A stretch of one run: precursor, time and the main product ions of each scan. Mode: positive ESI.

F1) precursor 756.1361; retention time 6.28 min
(184.0717,100)
(369.3508,62)
(367.3367,55)
(370.3554,51)
(703.5714,25)
(736.5877,19)
(685.5519,18)
(468.3840,15)
(721.5182,14)
(721.5410,14)
(371.3598,13)
(368.3389,13)
(334.2076,6)
(720.5784,5)
(702.5379,5)
(684.5342,5)

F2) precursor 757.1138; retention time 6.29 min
(184.0731,100)
(369.3544,31)
(370.3561,15)
(628.9245,13)
(502.3291,13)
(478.3276,9)
(721.5613,9)
(720.5518,8)
(185.0730,7)
(732.5560,7)
(721.5884,7)
(502.3469,6)
(739.5823,6)
(367.3322,5)
(534.5149,5)
(458.2347,4)
(754.5397,4)
(738.5943,4)

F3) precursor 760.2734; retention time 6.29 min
(184.0726,100)
(185.0755,38)
(186.0767,14)
(758.1293,6)
(124.9994,5)

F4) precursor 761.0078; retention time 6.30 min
(184.0726,100)
(185.0756,43)
(186.0771,19)
(758.1284,6)
(124.9994,5)

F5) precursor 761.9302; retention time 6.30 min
(184.0727,100)
(185.0755,46)
(186.0770,35)
(759.1269,6)
(187.0804,5)
(758.5651,3)
(124.9994,3)

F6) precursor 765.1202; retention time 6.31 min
(579.5318,100)
(580.5349,64)
(748.5459,4)

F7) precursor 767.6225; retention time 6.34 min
(758.5657,100)
(759.5694,89)
(184.0731,27)
(760.5710,3)

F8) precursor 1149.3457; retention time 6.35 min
(758.5649,100)
(759.5692,36)
(782.5638,33)
(1149.3346,24)
(780.5470,13)
(781.5541,11)
(184.0728,7)
(760.5726,5)
(783.5663,5)
(785.5798,4)
(784.5798,4)

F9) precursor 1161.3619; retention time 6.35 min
(758.5673,100)
(780.5496,74)
(784.5818,45)
(806.5690,38)
(782.5705,36)
(759.5720,29)
(785.5855,14)
(746.5614,12)
(760.5742,12)
(781.5539,12)
(184.0728,11)
(783.5663,11)
(747.5770,5)
(804.5565,5)
(597.4789,5)
(721.4695,5)
(808.5718,4)
(809.5766,4)

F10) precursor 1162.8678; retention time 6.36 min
(758.5672,100)
(759.5711,48)
(784.5815,46)
(808.5801,33)
(782.5706,21)
(809.5881,20)
(785.5865,16)
(184.0729,13)
(783.5688,12)
(760.5696,5)
(781.5513,4)
(780.5447,4)

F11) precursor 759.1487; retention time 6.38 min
(184.0731,100)
(185.0758,18)
(124.9998,5)
(757.1259,5)

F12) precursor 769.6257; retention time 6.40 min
(580.5356,100)
(579.5319,12)
(752.5487,8)

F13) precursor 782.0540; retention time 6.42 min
(184.0737,100)
(759.5744,12)
(760.5764,11)
(758.5679,9)
(780.5488,7)
(722.4849,6)
(761.5803,6)
(598.4937,6)
(780.0583,3)
(369.3539,3)

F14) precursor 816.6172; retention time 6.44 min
(758.5688,100)
(816.6199,39)
(184.0736,14)

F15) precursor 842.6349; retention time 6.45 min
(784.5829,100)
(842.6341,30)
(184.0735,12)

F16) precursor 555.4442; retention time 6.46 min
(369.3517,100)
(555.4492,44)
(538.4267,13)
(520.4577,8)
(520.4377,7)
(170.0794,5)
(372.1013,5)
(393.3422,5)
(537.5055,4)
(537.4255,4)
(370.3561,4)
(287.2686,4)
(147.1141,3)
(135.1174,3)
(356.0883,3)
(265.2729,3)

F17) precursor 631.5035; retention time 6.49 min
(631.4962,100)
(370.3571,19)
(369.3502,11)
(59.0629,5)
(527.4653,3)
(614.4811,2)
(243.2141,1)
(614.5479,1)
(578.5228,1)
(373.0972,1)
(527.4798,1)
(571.4474,1)
(613.4642,1)
(203.1772,1)
(578.5450,1)
(263.0873,1)
(383.3217,1)
(563.4288,1)

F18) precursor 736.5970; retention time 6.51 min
(369.3503,100)
(184.0728,31)
(367.3340,22)
(683.5359,19)
(719.5601,13)
(579.5302,10)
(383.3297,10)
(185.0767,9)
(701.5432,8)
(315.1939,7)
(370.3532,6)
(186.0765,4)
(297.1820,3)
(161.1311,3)

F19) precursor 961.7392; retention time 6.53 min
(961.7384,100)
(908.7018,23)
(926.7123,15)
(890.6964,10)
(616.5015,5)
(644.4627,4)
(632.4957,3)
(614.4868,3)
(826.6103,3)
(786.6059,3)
(615.4921,3)
(802.5840,3)
(808.6055,3)
(652.4653,2)
(768.5852,2)
(784.5836,2)
(651.4596,2)
(808.6310,2)

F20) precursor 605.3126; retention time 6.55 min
(605.3118,100)
(575.3018,30)
(370.3550,14)
(369.3513,11)
(117.0094,6)
(428.2504,5)
(570.4627,2)
(570.3287,2)
(588.4641,1)
(403.2369,1)
(347.1737,1)
(427.2502,1)
(161.1321,1)

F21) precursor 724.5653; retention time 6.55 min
(724.5679,100)
(575.5022,41)
(427.3036,21)
(451.3036,18)
(369.3477,7)
(313.2728,5)
(707.4709,5)
(591.5016,5)
(707.5465,5)
(337.2723,4)
(706.5527,4)
(707.4342,3)
(411.3079,3)
(689.5370,2)
(263.2390,2)
(425.2949,2)
(688.5396,1)
(383.3423,1)

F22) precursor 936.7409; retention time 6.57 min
(936.7444,100)
(883.7001,21)
(589.4815,15)
(901.7067,9)
(801.6251,8)
(865.6824,7)
(627.4582,7)
(759.5779,5)
(761.5923,5)
(783.6114,4)
(545.3810,4)
(505.3520,4)
(467.3706,3)
(277.2154,3)
(645.4710,3)
(529.3870,2)
(507.3992,2)
(777.5808,2)

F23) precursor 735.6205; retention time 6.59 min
(184.0736,100)
(185.0764,28)
(733.2066,7)
(124.9999,4)

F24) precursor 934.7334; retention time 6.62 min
(934.7274,100)
(899.6936,26)
(881.6841,21)
(643.4531,19)
(605.4737,18)
(775.5668,14)
(589.4813,13)
(293.2112,6)
(545.3837,3)
(799.6042,2)
(863.6808,2)
(277.2150,2)
(917.7072,2)
(491.4048,2)
(625.4433,1)
(783.6138,1)
(519.3325,1)
(587.4666,1)

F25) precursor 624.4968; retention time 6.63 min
(369.3501,100)
(624.4905,55)
(589.4590,40)
(221.1160,24)
(607.4873,6)
(606.4979,6)
(243.2068,5)
(367.3240,5)
(564.4728,5)
(147.1178,4)
(259.2457,4)
(161.1367,4)
(256.1573,4)
(165.1628,4)
(135.1170,3)
(233.2258,3)
(133.1066,3)
(285.2561,3)

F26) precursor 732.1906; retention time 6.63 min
(184.0726,100)
(369.3496,11)
(185.0756,8)
(715.5212,5)
(125.0012,3)
(370.3530,3)
(714.5317,3)
(714.5999,3)

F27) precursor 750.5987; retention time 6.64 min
(750.5886,100)
(369.3491,14)
(184.0729,12)
(733.5416,4)
(601.5197,3)
(715.5337,2)
(732.5513,2)
(383.3281,2)
(382.2209,2)
(609.5204,2)
(347.1837,1)
(367.3296,1)
(453.3200,1)
(697.5198,1)
(451.3047,1)
(365.1929,1)
(329.1758,1)
(364.2081,1)

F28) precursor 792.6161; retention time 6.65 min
(734.5660,100)
(184.0731,52)
(369.3495,4)

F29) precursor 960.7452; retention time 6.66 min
(960.7392,100)
(907.6958,23)
(925.7033,21)
(643.4549,12)
(631.4896,12)
(801.5856,9)
(615.4960,9)
(889.6801,5)
(293.2093,4)
(391.2827,2)
(809.6228,2)
(613.4777,2)
(825.6118,2)
(783.5757,2)
(277.2151,2)
(491.3673,2)
(807.6117,1)
(369.3514,1)

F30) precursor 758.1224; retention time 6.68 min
(184.0730,100)
(370.3547,5)
(369.3507,5)

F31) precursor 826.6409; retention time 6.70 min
(768.5867,100)
(766.5900,66)
(808.5939,31)
(184.0741,29)
(369.3501,17)
(707.5121,9)
(809.6025,9)
(791.6166,8)
(577.5161,6)
(808.6326,4)
(791.5834,3)

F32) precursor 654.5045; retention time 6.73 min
(369.3510,100)
(654.5099,63)
(637.3029,20)
(619.5166,16)
(581.2481,11)
(575.4440,8)
(525.1653,6)
(637.4733,5)
(619.4716,5)
(251.1273,5)
(339.2929,5)
(161.1316,4)
(233.1186,4)
(135.1156,4)
(215.1764,3)
(383.3655,3)
(637.5162,3)
(397.3865,3)

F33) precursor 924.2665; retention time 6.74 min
(924.2687,100)
(355.0689,24)
(371.1016,24)
(429.0868,19)
(445.1196,14)
(889.2295,13)
(341.0179,6)
(281.0506,5)
(503.1074,3)
(519.1353,3)
(223.0629,2)
(266.9982,2)
(297.0807,2)
(651.1454,1)
(359.0285,1)
(299.0587,1)
(415.0345,1)
(577.1191,1)

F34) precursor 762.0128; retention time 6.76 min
(184.0732,100)
(185.0761,35)
(759.1382,9)
(124.9999,7)

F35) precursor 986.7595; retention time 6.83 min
(369.3519,100)
(502.4254,26)
(485.3975,8)
(933.7162,7)
(951.7250,4)

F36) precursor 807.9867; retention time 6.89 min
(787.6022,100)
(786.5984,92)
(184.0732,36)
(788.6057,27)
(185.0758,4)

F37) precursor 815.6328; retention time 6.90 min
(815.6235,100)
(810.5955,23)
(184.0733,16)
(786.5969,14)
(759.5705,13)
(185.0771,3)
(186.0766,2)
(758.5711,2)
(524.3656,1)
(809.5706,1)
(463.3314,1)
(811.5780,1)
(370.3566,1)
(762.5858,1)
(787.5863,1)
(798.6086,1)

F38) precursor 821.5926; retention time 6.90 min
(184.0734,100)
(810.6003,90)
(787.6041,67)
(812.6069,43)
(788.6048,34)
(811.6089,26)
(813.6064,24)
(786.5952,23)
(773.5117,23)
(789.6022,20)
(185.0762,16)
(809.5850,16)
(649.5061,15)
(506.3568,14)
(814.6291,12)
(819.0101,9)
(369.3523,8)
(649.5324,7)

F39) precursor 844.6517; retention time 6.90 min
(786.5980,100)
(844.6494,20)
(184.0729,12)

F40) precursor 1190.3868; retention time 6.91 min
(786.6002,100)
(808.5803,82)
(1190.3849,45)
(810.6015,19)
(787.5999,18)
(809.5871,11)
(811.5999,8)
(749.5051,7)
(184.0728,6)
(774.6057,5)
(748.5789,5)
(788.6097,4)
(812.6073,4)

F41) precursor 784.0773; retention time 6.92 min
(184.0727,100)
(369.3523,27)
(762.6011,14)
(761.5866,13)
(782.0906,10)
(763.5819,9)
(765.6292,8)
(764.5978,5)
(370.3549,5)
(381.1965,4)
(749.5168,4)
(749.5367,4)
(397.3870,4)
(760.6134,3)

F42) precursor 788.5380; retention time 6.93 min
(184.0738,100)
(185.0765,55)
(186.0780,27)
(786.0707,18)
(125.0002,5)

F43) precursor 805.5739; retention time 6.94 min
(805.5723,100)
(502.3276,10)
(506.3577,8)
(603.5322,5)
(663.4371,3)
(788.6026,3)
(786.5975,3)
(787.5900,2)
(184.0724,2)
(765.4704,2)
(508.3681,1)
(664.2756,1)
(787.6150,1)
(770.6083,1)
(665.4500,1)
(718.5649,1)
(663.9402,1)
(370.3559,1)

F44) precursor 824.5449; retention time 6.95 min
(824.5505,100)
(765.4808,18)
(184.0724,9)
(608.5653,3)
(369.3523,2)
(575.4948,1)
(162.9560,1)
(806.5712,1)
(807.6168,1)
(810.6195,1)
(641.4899,1)
(771.5881,1)
(641.5772,1)
(579.5341,1)
(789.5978,1)
(813.6292,1)
(549.4862,1)
(788.6212,1)

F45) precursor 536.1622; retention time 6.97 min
(536.1657,100)
(281.0514,71)
(503.1084,31)
(415.0367,26)
(519.1367,24)
(299.0619,16)
(326.9652,13)
(341.0176,9)
(147.0652,8)
(149.0455,5)
(221.0805,5)
(265.0207,3)
(344.9809,3)
(359.0306,3)
(223.0638,2)
(207.0292,2)
(324.9832,2)

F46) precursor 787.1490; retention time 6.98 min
(184.0734,100)
(185.0761,13)
(124.9999,6)
(785.0669,3)
(784.0715,3)

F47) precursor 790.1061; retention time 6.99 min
(184.0732,100)
(185.0763,37)
(186.0773,26)
(786.6015,20)
(787.6070,18)
(776.6154,8)
(775.6032,7)
(369.3521,6)
(774.5959,6)
(124.9995,4)
(790.0984,4)
(187.0812,3)

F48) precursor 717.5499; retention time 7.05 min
(369.3519,100)
(184.0715,62)
(383.3307,58)
(699.5458,18)
(349.1979,16)
(331.1876,11)
(370.3509,9)
(348.2205,6)
(699.5806,6)
(367.3366,5)
(700.5259,5)
(149.1321,5)
(349.2232,4)
(219.2083,3)
(161.1293,3)
(233.2252,3)

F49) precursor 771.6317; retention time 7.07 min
(370.3537,100)
(369.3504,79)
(184.0729,34)
(736.5527,16)
(754.5573,15)
(604.4821,10)
(718.5599,9)
(403.2146,8)
(704.5671,7)
(385.2081,6)
(686.5575,5)
(386.2112,4)
(335.2220,4)
(349.1974,4)
(161.1320,4)
(367.2127,3)
(384.3720,3)
(368.3354,3)

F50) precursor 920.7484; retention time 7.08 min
(867.7032,100)
(920.7479,92)
(885.7098,27)
(753.5996,26)
(767.6125,21)
(849.6925,20)
(785.6254,15)
(611.4661,14)
(629.4757,6)
(743.5768,6)
(391.2816,6)
(529.3842,5)
(573.4863,4)
(467.3704,4)
(589.4788,4)
(369.3503,3)

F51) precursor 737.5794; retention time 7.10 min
(737.5799,100)
(369.3514,84)
(370.3533,50)
(719.5625,31)
(702.5532,25)
(333.2054,13)
(684.5436,10)
(720.5823,9)
(351.2124,8)
(315.1944,7)
(384.3340,7)
(369.2292,6)
(264.2712,6)
(161.1344,6)
(383.3301,5)
(720.5546,5)
(368.3367,4)
(135.1170,4)

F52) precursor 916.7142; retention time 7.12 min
(916.7131,100)
(881.6810,35)
(863.6748,22)
(625.4389,7)
(587.4693,6)
(589.4803,5)
(605.4746,5)
(627.4615,4)
(899.6682,4)
(603.4690,3)
(759.5779,3)
(899.7022,3)
(571.4723,3)
(293.2108,3)
(898.6850,3)
(781.5970,2)
(799.5970,2)
(573.4817,2)

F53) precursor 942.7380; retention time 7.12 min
(942.7331,100)
(907.6957,56)
(534.5220,52)
(889.6865,36)
(552.5341,26)
(613.4817,15)
(627.4585,15)
(629.4744,9)
(925.7001,7)
(807.6125,7)
(825.6260,7)
(597.4846,6)
(785.5895,5)
(264.2671,5)
(871.6791,4)
(277.2150,4)
(516.5110,3)
(625.4460,3)

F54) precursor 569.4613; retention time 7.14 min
(369.3569,100)
(201.1228,74)
(369.3332,71)
(534.4556,43)
(552.5301,29)
(59.0627,26)
(177.1089,25)
(370.3467,24)
(59.0695,19)
(147.1206,7)
(97.1046,6)

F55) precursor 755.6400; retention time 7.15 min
(370.3541,100)
(369.3502,80)
(720.5623,19)
(333.2054,8)
(738.5702,8)
(351.2169,6)
(702.5466,6)
(161.1316,5)
(352.2181,5)
(369.2274,5)
(334.2069,5)
(147.1145,3)
(370.2298,3)

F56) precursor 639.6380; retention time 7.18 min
(639.6358,100)
(88.1122,31)
(622.3168,30)
(534.5289,23)
(622.4089,13)
(370.3537,9)
(516.5122,8)
(264.2626,8)
(510.1879,7)
(510.2838,7)
(552.5214,6)
(566.2355,4)
(566.3744,3)
(574.5206,3)
(621.2959,2)
(336.1759,2)
(335.1830,2)
(509.1816,2)

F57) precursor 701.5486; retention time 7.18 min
(701.5486,100)
(369.3475,41)
(333.2078,13)
(315.1967,7)
(683.5405,6)
(370.3600,6)
(383.3361,4)
(666.5219,3)
(575.4783,3)
(184.0752,2)
(287.2895,2)
(506.3477,2)
(331.1848,2)
(297.1775,1)
(666.5630,1)
(665.5249,1)
(133.1015,1)
(229.1605,1)

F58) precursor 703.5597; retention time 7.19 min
(703.5667,100)
(369.3511,39)
(184.0714,15)
(685.5616,9)
(317.2096,6)
(364.2632,6)
(686.5326,5)
(299.2034,4)
(370.3553,4)
(685.5347,3)
(385.3345,3)
(367.3259,3)
(259.2425,2)
(81.0762,2)
(371.3604,2)
(340.2887,2)
(339.3023,2)
(147.1149,1)

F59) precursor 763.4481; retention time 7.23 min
(184.0725,100)
(185.0757,34)
(761.1499,13)
(124.9996,4)

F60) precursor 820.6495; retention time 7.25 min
(762.5984,100)
(184.0726,15)

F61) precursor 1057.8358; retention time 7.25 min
(782.0778,100)
(781.5710,47)
(763.6075,44)
(762.5979,32)
(782.5876,16)
(492.3470,14)
(579.5455,11)
(1040.7073,10)
(219.1766,9)
(1004.7137,7)
(1004.7495,7)
(999.7185,7)
(580.5380,6)
(789.6205,6)
(788.6412,6)
(1040.7460,6)
(1022.6901,6)
(1039.7367,5)

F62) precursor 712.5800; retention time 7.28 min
(369.3512,100)
(367.3345,96)
(712.5817,68)
(677.5489,19)
(309.2060,7)
(695.5605,7)
(659.5417,5)
(694.5720,5)
(291.1933,4)
(161.1314,3)

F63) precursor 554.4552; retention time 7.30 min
(369.3518,100)
(536.5303,41)
(554.4584,16)
(265.2729,12)
(264.2670,8)
(266.2757,6)
(537.4358,5)
(518.5222,4)

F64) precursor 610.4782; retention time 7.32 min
(369.3507,100)
(610.4836,20)
(575.4961,14)

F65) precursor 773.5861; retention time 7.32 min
(184.0733,100)
(370.3534,27)
(369.3516,19)
(756.5607,13)
(185.0766,12)
(371.3580,11)
(405.1898,7)
(762.5964,6)
(579.5350,4)

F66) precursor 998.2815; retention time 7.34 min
(998.2834,100)
(355.0703,17)
(371.1004,16)
(429.0905,12)
(963.2483,10)
(445.1133,10)
(503.1102,6)
(281.0515,6)
(945.6727,4)
(184.0724,4)
(793.6468,4)
(341.0165,4)
(575.5080,3)
(981.7296,2)
(599.4973,2)
(963.7068,2)
(577.5118,2)
(945.7211,2)

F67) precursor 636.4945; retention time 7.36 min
(369.3516,100)
(601.5081,49)
(636.5009,21)
(619.5234,18)
(338.2763,8)
(337.2724,6)
(339.2831,5)

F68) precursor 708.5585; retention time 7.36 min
(708.5690,100)
(667.2303,27)
(463.3402,15)
(547.4748,15)
(369.3492,14)
(411.3104,13)
(437.3236,8)
(575.5017,7)
(88.1128,5)
(574.4950,4)
(691.5382,4)
(651.1966,4)
(463.3582,3)
(322.2039,3)
(435.3099,3)
(371.3701,2)
(557.4587,2)
(339.2312,2)

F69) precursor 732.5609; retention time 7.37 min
(732.5631,100)
(369.3508,11)
(435.3088,10)
(599.4982,10)
(579.5303,8)
(715.5442,7)
(184.0722,3)
(573.4816,2)
(730.2205,2)
(364.2105,2)
(714.5502,2)
(487.3367,2)
(346.2066,1)
(433.2895,1)
(296.3039,1)
(370.3548,1)
(599.5287,1)
(459.2953,1)

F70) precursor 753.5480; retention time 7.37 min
(370.3550,100)
(369.3513,90)
(385.2042,65)
(367.1958,22)
(574.4849,10)
(736.5660,10)
(718.5468,9)
(700.5386,7)
(349.2006,6)
(368.2166,6)
(735.5825,6)
(573.4852,5)
(161.1315,5)
(331.1907,4)
(147.1176,4)
(350.2047,4)
(135.1171,4)
(243.2100,4)

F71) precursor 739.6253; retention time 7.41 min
(370.3550,100)
(369.3514,76)
(704.5665,20)
(686.5539,16)
(335.2210,7)
(317.2106,7)
(722.5768,6)
(336.2245,6)
(318.2140,5)
(299.2005,4)
(161.1325,3)

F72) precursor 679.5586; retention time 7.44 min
(679.5505,100)
(369.3516,44)
(661.5331,11)
(370.3538,10)
(384.3348,9)
(383.3285,7)
(661.5629,7)
(385.3435,5)
(662.4392,4)
(662.5289,4)
(147.1161,4)
(371.3517,3)
(367.3381,2)
(161.1270,2)
(59.0614,2)
(295.2256,2)
(677.3569,2)
(661.5944,2)

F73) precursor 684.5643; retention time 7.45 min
(369.3507,100)
(551.4920,82)
(523.4678,66)
(439.3147,65)
(495.4395,60)
(649.5047,58)
(411.3153,52)
(429.0874,47)
(411.2712,46)
(467.3683,41)
(509.4441,41)
(370.3525,40)
(439.3402,37)
(649.5376,28)
(410.2955,26)
(337.2701,26)
(413.3199,24)
(667.5209,21)

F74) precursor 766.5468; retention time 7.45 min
(369.3503,100)
(573.4819,43)
(731.5721,36)
(577.5215,24)
(493.3535,17)
(383.3680,17)
(748.5993,15)
(549.4908,12)
(581.5392,11)
(731.5255,11)
(749.5435,10)
(575.4978,10)
(749.5856,9)
(184.0739,8)
(551.4918,8)
(397.3808,7)
(713.5737,7)
(706.5616,7)

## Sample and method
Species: Rattus norvegicus
Time: 52 weeks of diet
Treatment: ad libitum feeding
Genotype: high capacity runner
Feeding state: Fed
Material: plasma
Method: reversed phase LC-QTOF
Project: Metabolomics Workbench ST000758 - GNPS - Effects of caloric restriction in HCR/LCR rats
